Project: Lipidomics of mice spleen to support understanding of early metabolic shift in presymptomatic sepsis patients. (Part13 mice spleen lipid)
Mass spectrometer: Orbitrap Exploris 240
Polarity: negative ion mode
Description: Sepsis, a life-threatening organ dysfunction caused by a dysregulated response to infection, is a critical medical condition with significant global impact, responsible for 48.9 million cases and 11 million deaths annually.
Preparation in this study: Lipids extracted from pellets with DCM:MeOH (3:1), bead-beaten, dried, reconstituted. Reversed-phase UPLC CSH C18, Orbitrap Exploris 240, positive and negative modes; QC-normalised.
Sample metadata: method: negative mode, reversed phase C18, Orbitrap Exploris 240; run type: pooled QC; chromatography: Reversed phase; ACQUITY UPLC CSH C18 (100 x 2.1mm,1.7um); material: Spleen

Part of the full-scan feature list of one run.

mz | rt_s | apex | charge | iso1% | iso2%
1171.089 | 797 | 1.0e5 | - | - | -
857.674 | 798 | 6.2e5 | 1 | 52 | 19
820.584 | 798 | 4.5e5 | 1 | 50 | -
1031.190 | 798 | 3.6e5 | - | - | -
1161.218 | 798 | 3.5e5 | 1 | 90 | 106
1222.186 | 798 | 1.7e5 | 1 | 74 | 49
925.662 | 798 | 1.3e5 | - | - | -
875.684 | 798 | 1.3e5 | - | - | -
888.576 | 798 | 1.1e5 | - | - | -
229.874 | 798 | 9.1e4 | - | - | -
770.570 | 798 | 6.0e5 | 1 | 49 | 19
971.189 | 798 | 2.5e5 | - | - | -
299.002 | 798 | 2.2e5 | - | - | -
512.166 | 798 | 1.5e5 | 1 | 27 | 37
1024.177 | 798 | 1.5e5 | - | - | -
949.163 | 798 | 1.5e5 | 1 | 75 | 64
255.822 | 798 | 1.4e5 | - | - | -
1294.165 | 798 | 1.2e5 | - | - | -
271.921 | 798 | 9.2e4 | - | - | -
869.647 | 799 | 4.6e5 | 1 | 41 | -
920.643 | 799 | 4.2e5 | 1 | 64 | 21
502.137 | 799 | 2.9e5 | 1 | 26 | -
215.868 | 799 | 1.9e5 | - | - | -
1179.195 | 799 | 1.5e5 | - | - | -
217.866 | 799 | 1.3e5 | - | - | -
988.631 | 799 | 1.1e5 | 1 | 59 | -
576.863 | 799 | 9.5e4 | - | - | -
607.328 | 800 | 1.9e5 | - | - | -
229.920 | 800 | 1.4e5 | - | - | -
705.579 | 800 | 2.0e5 | 1 | 53 | -
492.109 | 800 | 1.9e5 | 1 | 28 | -
341.049 | 800 | 1.5e5 | - | - | -
756.576 | 800 | 1.3e5 | - | - | -
688.588 | 801 | 5.2e5 | 1 | 51 | 15
221.842 | 801 | 2.8e5 | - | - | -
263.889 | 801 | 1.4e5 | - | - | -
257.819 | 801 | 1.3e5 | - | - | -
418.071 | 801 | 9.4e4 | - | - | -
219.845 | 802 | 3.6e5 | - | - | -
678.558 | 802 | 2.6e5 | - | - | -
616.224 | 802 | 2.0e5 | - | - | -
749.382 | 802 | 1.8e5 | - | - | -
612.557 | 802 | 1.6e5 | - | - | -
747.384 | 802 | 1.4e5 | - | - | -
321.904 | 802 | 9.6e4 | - | - | -
416.074 | 802 | 9.6e4 | - | - | -
609.557 | 802 | 6.4e5 | 1 | 47 | -
1289.171 | 802 | 2.9e5 | 1 | 98 | 109
677.544 | 802 | 1.9e5 | - | - | -
796.585 | 802 | 1.8e5 | - | - | -
207.976 | 802 | 1.1e5 | - | - | -
599.529 | 803 | 2.2e5 | 1 | 41 | -
1099.164 | 803 | 1.4e5 | - | - | -
346.018 | 803 | 1.2e5 | - | - | -
861.601 | 803 | 1.2e5 | - | - | -
1117.136 | 803 | 1.0e5 | - | - | -
935.112 | 804 | 5.0e5 | 1 | 78 | 89
1085.128 | 804 | 4.4e5 | - | - | -
626.548 | 804 | 3.2e5 | 1 | 34 | -
1155.186 | 804 | 3.1e5 | - | - | -
1161.217 | 804 | 2.4e5 | 1 | 106 | -
1170.083 | 804 | 2.0e5 | - | - | -
239.949 | 804 | 1.7e5 | - | - | -
1152.023 | 804 | 1.4e5 | - | - | -
766.575 | 804 | 1.2e5 | - | - | -
225.897 | 804 | 1.2e5 | - | - | -
1295.165 | 804 | 1.1e5 | - | - | -
1061.138 | 804 | 6.7e5 | 1 | 100 | -
1229.204 | 804 | 6.3e5 | - | - | -
914.550 | 804 | 4.4e5 | 1 | 45 | -
1180.206 | 804 | 3.5e5 | 1 | 77 | 43
843.659 | 804 | 3.0e5 | 1 | 70 | -
908.533 | 804 | 2.9e5 | 1 | 52 | -
828.590 | 804 | 2.8e5 | 1 | 51 | -
1171.084 | 804 | 2.6e5 | 1 | 67 | 75
836.533 | 804 | 2.5e5 | - | - | -
1160.055 | 804 | 2.4e5 | 1 | 84 | -
953.123 | 804 | 1.9e5 | 1 | 70 | 65
862.537 | 804 | 1.7e5 | - | - | -
870.562 | 804 | 1.6e5 | - | - | -
863.549 | 804 | 1.6e5 | - | - | -
446.905 | 804 | 1.4e5 | - | - | -
938.548 | 804 | 1.2e5 | - | - | -
1221.183 | 804 | 1.2e5 | - | - | -
574.177 | 804 | 1.1e5 | - | - | -
1086.132 | 805 | 5.9e5 | 1 | 76 | -
1120.208 | 805 | 3.9e5 | 1 | 51 | -
1162.053 | 805 | 3.4e5 | 1 | 71 | 55
1092.154 | 805 | 3.3e5 | 1 | 54 | 36
1084.149 | 805 | 2.3e5 | - | - | -
976.519 | 805 | 2.0e5 | - | - | -
860.598 | 805 | 1.7e5 | - | - | -
1237.148 | 805 | 1.4e5 | 1 | 106 | -
1097.159 | 805 | 1.4e5 | 1 | 107 | -
231.917 | 805 | 1.4e5 | - | - | -
1236.149 | 805 | 9.6e4 | - | - | -
808.585 | 806 | 2.3e5 | 1 | 60 | -
343.994 | 806 | 1.6e5 | - | - | -
618.221 | 806 | 1.5e5 | - | - | -
743.138 | 806 | 1.4e5 | - | - | -
